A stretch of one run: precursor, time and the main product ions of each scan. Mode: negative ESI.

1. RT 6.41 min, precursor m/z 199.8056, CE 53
91.977: 63 / 94.075: 40
162.841: 100 / 164.837: 94
199.804: 79

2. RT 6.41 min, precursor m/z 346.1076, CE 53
54.342: 28 / 77.709: 33
78.268: 32 / 91.975: 74
96.270: 31 / 155.788: 37
165.485: 40 / 181.228: 30
346.107: 100

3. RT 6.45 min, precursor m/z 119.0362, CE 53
72.993: 49 / 75.009: 33
81.029: 8 / 110.905: 6
119.036: 100

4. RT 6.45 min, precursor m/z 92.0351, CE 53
56.126: 10 / 72.831: 12
73.366: 11 / 86.541: 11
92.035: 100

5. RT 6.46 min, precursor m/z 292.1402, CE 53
59.014: 86 / 71.014: 83
91.975: 100 / 102.010: 81
110.099: 77 / 238.250: 76

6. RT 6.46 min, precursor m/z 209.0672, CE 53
53.572: 69 / 65.518: 73
91.973: 100 / 91.977: 99
159.261: 81 / 172.645: 92
174.866: 97

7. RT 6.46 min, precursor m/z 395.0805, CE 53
204.156: 29 / 255.193: 34
271.134: 81 / 286.760: 33
354.131: 34 / 395.082: 100

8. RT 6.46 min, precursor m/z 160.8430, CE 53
63.691: 30 / 64.202: 30
91.975: 76 / 160.843: 100

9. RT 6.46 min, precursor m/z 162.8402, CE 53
52.993: 22 / 53.371: 22
70.330: 25 / 81.735: 25
162.840: 100

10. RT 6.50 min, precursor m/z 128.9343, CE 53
56.621: 89 / 57.956: 100

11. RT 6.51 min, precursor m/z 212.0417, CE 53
53.170: 59 / 58.748: 51
79.958: 100 / 197.188: 67

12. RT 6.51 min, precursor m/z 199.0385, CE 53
57.039: 79 / 59.274: 81
72.899: 80 / 87.178: 96
93.655: 100 / 95.615: 90
117.388: 90 / 138.856: 81

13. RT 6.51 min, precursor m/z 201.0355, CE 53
50.513: 27 / 61.437: 32
63.676: 28 / 75.887: 32
91.974: 100 / 183.360: 35

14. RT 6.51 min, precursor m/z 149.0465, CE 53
51.220: 57 / 53.175: 62
59.014: 100 / 145.738: 67

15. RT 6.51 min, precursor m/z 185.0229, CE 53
53.033: 58 / 91.975: 100
164.092: 68 / 174.062: 84

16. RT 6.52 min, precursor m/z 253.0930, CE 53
56.471: 48 / 56.696: 48
81.077: 55 / 91.972: 81
91.977: 100 / 99.492: 55
246.411: 57

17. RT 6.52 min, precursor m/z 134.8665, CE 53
88.035: 12 / 118.006: 13
134.867: 100

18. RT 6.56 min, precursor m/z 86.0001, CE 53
51.540: 18 / 58.721: 19
59.988: 16 / 62.782: 15
86.000: 100

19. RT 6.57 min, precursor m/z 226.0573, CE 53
50.028: 77 / 83.095: 91
98.884: 96 / 99.129: 93
207.208: 100

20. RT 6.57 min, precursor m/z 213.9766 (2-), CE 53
63.024: 14 / 65.003: 23
79.958: 100 / 107.015: 16
117.036: 60 / 134.021: 59
173.998: 67 / 222.418: 10
268.038: 41 / 325.428: 9

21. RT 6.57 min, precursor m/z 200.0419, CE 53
50.827: 70 / 64.364: 76
75.998: 71 / 76.942: 91
77.546: 85 / 90.333: 68
91.974: 93 / 161.674: 100

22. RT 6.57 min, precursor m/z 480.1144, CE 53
61.988: 100 / 91.971: 67
91.977: 72 / 97.000: 37
109.007: 38 / 161.087: 41
185.122: 56 / 209.074: 36
218.884: 38 / 235.792: 39

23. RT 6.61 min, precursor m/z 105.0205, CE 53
59.014: 14 / 62.895: 1
72.993: 40 / 75.009: 33
105.021: 100

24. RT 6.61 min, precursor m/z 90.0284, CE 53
63.978: 4 / 65.506: 4
66.190: 5 / 70.566: 3
85.196: 4 / 90.028: 100

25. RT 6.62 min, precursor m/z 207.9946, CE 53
79.958: 100 / 91.020: 10
108.023: 6 / 122.039: 30
135.011: 8 / 150.034: 25
168.017: 19 / 178.888: 4

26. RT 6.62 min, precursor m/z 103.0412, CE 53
57.034: 66 / 59.014: 87
73.029: 27 / 91.974: 23
103.041: 100

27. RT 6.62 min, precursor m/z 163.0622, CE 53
64.941: 13 / 66.010: 31
79.958: 100 / 80.966: 33
91.974: 17 / 105.128: 12
106.030: 89 / 121.053: 14

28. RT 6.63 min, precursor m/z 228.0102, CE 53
64.269: 5 / 68.449: 6
68.850: 6 / 79.258: 6
79.958: 100 / 85.429: 7
113.251: 6 / 122.461: 7
209.062: 8 / 211.246: 6

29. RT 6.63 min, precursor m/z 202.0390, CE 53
69.934: 43 / 82.087: 48
91.974: 100 / 94.046: 59
124.128: 47 / 130.089: 76
182.197: 63

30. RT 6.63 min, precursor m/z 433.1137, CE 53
59.014: 34 / 80.027: 17
91.977: 35 / 108.023: 23
109.031: 33 / 136.018: 26
156.859: 17 / 225.737: 21
257.082: 28 / 433.113: 100

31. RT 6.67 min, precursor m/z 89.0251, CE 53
71.014: 2 / 87.009: 2
89.025: 100

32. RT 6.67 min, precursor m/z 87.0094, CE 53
55.972: 8 / 61.547: 8
62.031: 9 / 66.112: 9
84.161: 9 / 87.009: 100

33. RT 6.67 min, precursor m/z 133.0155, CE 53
71.014: 72 / 72.993: 17
89.025: 6 / 115.005: 100
133.016: 41

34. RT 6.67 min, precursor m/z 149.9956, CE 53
68.966: 32 / 76.970: 30
91.946: 32 / 106.006: 35
119.997: 34 / 149.996: 100

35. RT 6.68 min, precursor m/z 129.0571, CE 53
64.484: 27 / 84.944: 100
101.277: 28 / 101.609: 30

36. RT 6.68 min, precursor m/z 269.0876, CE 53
56.980: 86 / 72.047: 81
111.979: 94 / 187.868: 100
189.904: 93

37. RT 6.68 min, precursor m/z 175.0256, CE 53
56.821: 57 / 58.169: 65
61.217: 67 / 76.077: 68
91.974: 100 / 101.784: 82
136.398: 75

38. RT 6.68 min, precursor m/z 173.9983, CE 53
58.952: 25 / 63.024: 22
79.958: 100 / 117.036: 46

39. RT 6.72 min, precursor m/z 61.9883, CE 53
61.988: 100

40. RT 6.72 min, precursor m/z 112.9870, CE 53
57.066: 5 / 68.996: 100
69.035: 13 / 107.935: 7

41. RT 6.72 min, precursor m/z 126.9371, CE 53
63.956: 24 / 75.013: 24
82.946: 100

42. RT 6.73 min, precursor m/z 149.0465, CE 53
71.014: 42 / 75.009: 36
89.025: 66 / 149.047: 100

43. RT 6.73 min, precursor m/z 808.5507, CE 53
75.915: 12 / 78.959: 100
125.153: 12 / 344.806: 13
551.446: 14 / 604.078: 15
808.547: 49

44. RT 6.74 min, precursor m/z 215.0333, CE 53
50.536: 77 / 51.254: 75
52.148: 79 / 59.351: 82
59.635: 91 / 59.638: 90
71.607: 89 / 131.757: 100

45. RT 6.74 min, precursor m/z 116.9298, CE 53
73.030: 34 / 90.092: 12
99.927: 100 / 116.930: 93

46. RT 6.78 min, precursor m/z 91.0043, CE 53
57.939: 85 / 87.137: 100

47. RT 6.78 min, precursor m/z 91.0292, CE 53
61.241: 28 / 63.065: 23
70.516: 25 / 71.323: 24
91.030: 100

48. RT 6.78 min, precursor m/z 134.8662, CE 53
70.069: 13 / 82.930: 13
99.927: 16 / 134.867: 100

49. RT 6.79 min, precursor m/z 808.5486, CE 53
78.959: 100 / 91.974: 16
128.868: 16 / 257.806: 18
383.721: 20 / 501.953: 15
604.765: 21 / 808.547: 46

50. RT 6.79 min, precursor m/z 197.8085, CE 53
53.025: 12 / 91.976: 16
153.956: 17 / 160.843: 37
162.840: 100 / 197.808: 38

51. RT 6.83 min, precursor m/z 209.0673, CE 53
63.411: 81 / 83.600: 75
95.884: 87 / 104.488: 87
111.192: 100 / 120.687: 89
134.353: 88 / 135.436: 89

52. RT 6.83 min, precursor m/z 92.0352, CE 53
53.095: 13 / 57.268: 9
58.868: 11 / 74.150: 10
74.156: 11 / 92.035: 100

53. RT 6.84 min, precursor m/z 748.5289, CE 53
54.035: 8 / 78.959: 100
91.973: 34 / 192.786: 10
200.873: 10 / 391.842: 12
422.895: 10 / 487.683: 10
663.451: 12 / 748.526: 51

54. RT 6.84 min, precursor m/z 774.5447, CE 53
69.087: 13 / 78.959: 100
90.901: 13 / 91.972: 30
91.978: 20 / 112.863: 12
164.044: 11 / 184.188: 12
280.745: 13 / 774.546: 85

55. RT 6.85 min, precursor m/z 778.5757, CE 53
78.960: 100 / 91.977: 35
240.083: 10 / 252.842: 10
509.751: 11 / 778.579: 65

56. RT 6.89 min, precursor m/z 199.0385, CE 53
53.624: 74 / 74.442: 100
112.717: 94 / 116.744: 100

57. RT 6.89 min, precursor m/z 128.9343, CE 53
50.645: 15 / 91.976: 100
106.541: 22 / 121.847: 20
128.938: 20

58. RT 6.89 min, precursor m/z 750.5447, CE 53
65.889: 8 / 78.959: 100
91.973: 42 / 248.828: 11
545.550: 10 / 750.548: 88

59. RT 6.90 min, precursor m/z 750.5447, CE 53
76.939: 17 / 78.960: 100
78.963: 17 / 91.973: 65
441.976: 22 / 577.628: 21
619.533: 19

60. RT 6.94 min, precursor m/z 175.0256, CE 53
55.668: 27 / 55.986: 24
71.428: 25 / 76.388: 26
78.226: 25 / 82.493: 29
87.009: 100 / 102.739: 26
113.025: 27 / 119.776: 26

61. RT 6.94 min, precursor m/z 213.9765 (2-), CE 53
79.958: 100 / 91.975: 24
101.216: 6 / 173.998: 35
211.041: 15 / 239.035: 6
268.038: 44 / 288.264: 6
355.059: 6 / 377.973: 6

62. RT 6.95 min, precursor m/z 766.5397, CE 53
78.959: 100 / 91.974: 71
110.111: 13 / 134.824: 16
283.265: 19 / 332.238: 14
420.158: 16 / 542.028: 16
616.378: 18 / 766.539: 92

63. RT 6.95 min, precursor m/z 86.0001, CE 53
54.088: 21 / 54.107: 22
60.868: 21 / 86.000: 100

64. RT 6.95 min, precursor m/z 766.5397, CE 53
77.059: 21 / 78.959: 79
91.975: 100 / 109.041: 20
279.122: 29 / 507.266: 25
511.066: 22

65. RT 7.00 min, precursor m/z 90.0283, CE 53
58.064: 4 / 62.915: 3
86.004: 4 / 90.028: 100

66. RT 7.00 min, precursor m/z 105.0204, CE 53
59.014: 16 / 72.993: 31
75.009: 26 / 105.021: 100

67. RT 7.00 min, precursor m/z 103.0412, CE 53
57.034: 67 / 59.014: 74
73.030: 24 / 91.972: 47
91.978: 46 / 95.083: 19
103.041: 100

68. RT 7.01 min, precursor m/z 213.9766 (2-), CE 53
79.958: 100 / 91.975: 8
132.023: 6 / 173.999: 16
174.500: 6 / 204.853: 6
211.042: 6 / 268.038: 28
276.276: 6 / 425.135: 6

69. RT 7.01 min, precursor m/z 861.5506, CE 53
78.959: 100 / 91.972: 7
91.978: 7 / 96.971: 12
279.233: 8 / 280.238: 5
283.264: 11 / 284.267: 5
528.134: 4 / 796.060: 4

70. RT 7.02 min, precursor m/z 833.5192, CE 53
78.959: 100 / 91.972: 6
91.978: 8 / 96.970: 8
152.997: 6 / 241.012: 5
255.234: 18 / 279.234: 13
520.355: 4 / 833.517: 44

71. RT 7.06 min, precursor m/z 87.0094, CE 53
54.582: 21 / 61.233: 20
64.447: 30 / 87.009: 100

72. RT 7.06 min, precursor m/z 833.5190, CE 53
78.959: 100 / 96.970: 8
152.997: 3 / 241.012: 6
255.233: 13 / 256.236: 7
279.234: 6 / 280.235: 4
289.735: 3 / 545.149: 3

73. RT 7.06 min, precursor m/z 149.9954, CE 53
61.151: 18 / 62.967: 21
69.961: 19 / 88.173: 23
91.974: 100 / 95.680: 23
104.618: 25 / 138.245: 21

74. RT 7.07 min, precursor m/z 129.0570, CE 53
58.608: 23 / 70.890: 23
72.797: 22 / 91.973: 100
102.719: 23 / 119.980: 27
120.375: 25

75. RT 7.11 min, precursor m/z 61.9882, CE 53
61.988: 100

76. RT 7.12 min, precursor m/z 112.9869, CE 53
56.111: 6 / 62.350: 9
68.996: 100 / 91.973: 27

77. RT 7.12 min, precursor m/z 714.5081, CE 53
78.959: 100 / 255.233: 28
279.232: 49 / 461.023: 8
714.509: 99

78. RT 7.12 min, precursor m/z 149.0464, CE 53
73.030: 41 / 89.025: 35
91.943: 30 / 99.115: 31
149.046: 100

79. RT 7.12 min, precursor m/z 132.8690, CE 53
71.014: 59 / 72.993: 25
91.975: 43 / 115.005: 100
132.869: 88

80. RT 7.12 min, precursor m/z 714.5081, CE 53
67.005: 11 / 78.959: 100
279.233: 22 / 280.236: 25
516.665: 16

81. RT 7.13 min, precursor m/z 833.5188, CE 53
78.959: 100 / 91.972: 14
96.970: 7 / 249.744: 5
255.233: 14 / 281.248: 7
315.747: 7 / 458.717: 6
505.363: 5 / 557.735: 5

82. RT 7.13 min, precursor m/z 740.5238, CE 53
70.057: 26 / 78.960: 100
78.983: 25 / 91.973: 34
276.969: 29 / 388.694: 32
573.197: 35 / 740.521: 64

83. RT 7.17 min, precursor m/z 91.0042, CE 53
66.703: 100

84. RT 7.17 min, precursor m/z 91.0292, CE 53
52.113: 21 / 52.718: 16
63.878: 15 / 70.282: 20
75.502: 19 / 77.751: 19
85.824: 23 / 89.420: 20
91.029: 100

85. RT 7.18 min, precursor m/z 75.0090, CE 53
52.256: 19 / 75.009: 100

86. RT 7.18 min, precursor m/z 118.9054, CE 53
53.578: 23 / 72.993: 100
75.009: 70 / 100.458: 24
106.661: 25

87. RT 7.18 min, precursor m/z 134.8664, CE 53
70.892: 9 / 82.115: 8
91.972: 11 / 134.867: 100

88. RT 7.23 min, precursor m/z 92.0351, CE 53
91.976: 48 / 92.035: 100

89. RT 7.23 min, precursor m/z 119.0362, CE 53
72.993: 50 / 73.899: 12
75.009: 53 / 91.976: 20
119.036: 100

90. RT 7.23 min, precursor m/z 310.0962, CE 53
59.014: 100 / 190.056: 65
202.154: 49 / 218.104: 44
266.017: 45

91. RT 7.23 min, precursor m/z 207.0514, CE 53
79.958: 100 / 87.009: 81
91.974: 46 / 117.158: 42
170.192: 43

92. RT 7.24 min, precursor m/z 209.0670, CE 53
62.982: 84 / 71.015: 86
124.887: 92 / 130.968: 100
139.938: 100

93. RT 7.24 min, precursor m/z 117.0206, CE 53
71.050: 34 / 73.030: 38
99.927: 100

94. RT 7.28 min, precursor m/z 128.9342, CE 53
58.090: 15 / 61.291: 16
84.944: 24 / 91.975: 100

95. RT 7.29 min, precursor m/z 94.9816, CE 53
58.624: 2 / 79.958: 96
94.982: 100

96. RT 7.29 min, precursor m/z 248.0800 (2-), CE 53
79.958: 100 / 91.973: 15
108.023: 18 / 151.404: 13
176.994: 14 / 184.001: 63
248.081: 42 / 287.038: 15
292.444: 12 / 385.859: 14

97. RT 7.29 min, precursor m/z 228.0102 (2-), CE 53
67.401: 19 / 79.958: 100
95.447: 16 / 124.424: 16
176.724: 19 / 209.678: 18
217.064: 18 / 223.775: 18
228.011: 27 / 409.038: 17

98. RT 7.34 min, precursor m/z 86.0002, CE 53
55.848: 24 / 75.962: 29
86.000: 100

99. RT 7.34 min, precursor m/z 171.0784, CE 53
58.030: 100 / 91.972: 54
91.977: 28 / 110.063: 42
127.089: 46

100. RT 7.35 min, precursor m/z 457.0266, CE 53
63.005: 23 / 64.975: 22
78.959: 100 / 152.996: 29
217.901: 27 / 229.226: 31
377.069: 62 / 394.745: 34
437.326: 35

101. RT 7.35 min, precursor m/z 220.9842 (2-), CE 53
79.958: 100 / 80.704: 42
98.295: 39 / 139.195: 37
173.495: 40 / 232.459: 39
347.771: 40 / 406.230: 36

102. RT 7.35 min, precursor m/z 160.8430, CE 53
55.298: 25 / 60.394: 28
73.420: 28 / 83.619: 35
91.974: 44 / 160.844: 100

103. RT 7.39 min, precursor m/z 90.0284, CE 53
70.650: 4 / 71.576: 4
72.127: 3 / 72.227: 4
75.527: 3 / 77.221: 3
90.028: 100

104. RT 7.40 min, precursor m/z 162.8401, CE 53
50.969: 22 / 104.030: 27
117.960: 25 / 162.841: 100

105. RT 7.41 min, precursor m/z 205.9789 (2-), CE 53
79.958: 100 / 91.020: 13
124.986: 12 / 133.241: 9
166.001: 28 / 192.573: 10
252.043: 34 / 313.686: 10
314.838: 9 / 393.586: 10

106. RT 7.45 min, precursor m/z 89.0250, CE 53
71.014: 3 / 87.009: 2
89.025: 100

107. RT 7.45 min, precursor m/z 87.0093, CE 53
50.645: 24 / 52.196: 24
62.430: 23 / 62.597: 23
62.777: 21 / 69.958: 29
87.009: 100

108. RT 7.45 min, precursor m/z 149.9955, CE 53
65.937: 50 / 69.099: 48
106.006: 82 / 149.996: 100

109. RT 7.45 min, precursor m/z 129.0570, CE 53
64.070: 48 / 84.944: 61
85.030: 58 / 91.974: 100
129.058: 53

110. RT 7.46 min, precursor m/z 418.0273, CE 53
91.975: 55 / 119.052: 61
121.031: 50 / 129.841: 34
210.784: 53 / 311.666: 41
321.044: 100

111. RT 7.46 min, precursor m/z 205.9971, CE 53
79.958: 100 / 89.955: 2
91.020: 7 / 91.975: 3
117.036: 2 / 132.023: 2
135.010: 2 / 166.001: 16
167.051: 3 / 195.046: 14

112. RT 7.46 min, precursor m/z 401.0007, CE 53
79.958: 12 / 91.973: 50
93.036: 32 / 119.052: 100
121.031: 66 / 151.193: 13
241.086: 35 / 321.045: 68
330.973: 12

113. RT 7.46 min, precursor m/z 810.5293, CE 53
78.959: 100 / 91.974: 7
152.997: 13 / 233.011: 7
266.005: 7 / 280.091: 6
283.265: 27 / 664.486: 8
773.110: 8 / 810.529: 24

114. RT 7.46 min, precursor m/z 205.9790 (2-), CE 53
79.958: 100 / 166.001: 6
166.503: 11 / 193.682: 6
195.047: 10 / 208.323: 6
223.041: 8 / 252.043: 22
252.080: 6 / 253.047: 10

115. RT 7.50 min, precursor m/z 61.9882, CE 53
61.988: 100

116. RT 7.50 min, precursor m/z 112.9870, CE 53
51.514: 5 / 68.996: 100
70.454: 5 / 76.833: 6
80.710: 6 / 81.863: 6
87.862: 6 / 91.976: 6

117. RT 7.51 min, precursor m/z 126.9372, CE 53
54.318: 41 / 58.030: 100
58.133: 49 / 69.341: 55
70.219: 47 / 82.946: 67

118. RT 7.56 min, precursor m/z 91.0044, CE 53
66.123: 97 / 75.445: 100

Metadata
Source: Rattus norvegicus
MS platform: Thermo Q Exactive Orbitrap
Preparation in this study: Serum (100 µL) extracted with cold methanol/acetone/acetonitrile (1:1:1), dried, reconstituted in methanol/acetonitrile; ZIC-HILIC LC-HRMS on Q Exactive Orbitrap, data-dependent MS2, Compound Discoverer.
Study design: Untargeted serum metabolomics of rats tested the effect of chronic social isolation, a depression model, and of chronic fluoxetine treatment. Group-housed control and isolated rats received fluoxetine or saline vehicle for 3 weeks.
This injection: health: chronic social isolation (depression model); time: 3 weeks treatment; dose: 15 mg/kg/day; treatment: fluoxetine; material: serum
Study: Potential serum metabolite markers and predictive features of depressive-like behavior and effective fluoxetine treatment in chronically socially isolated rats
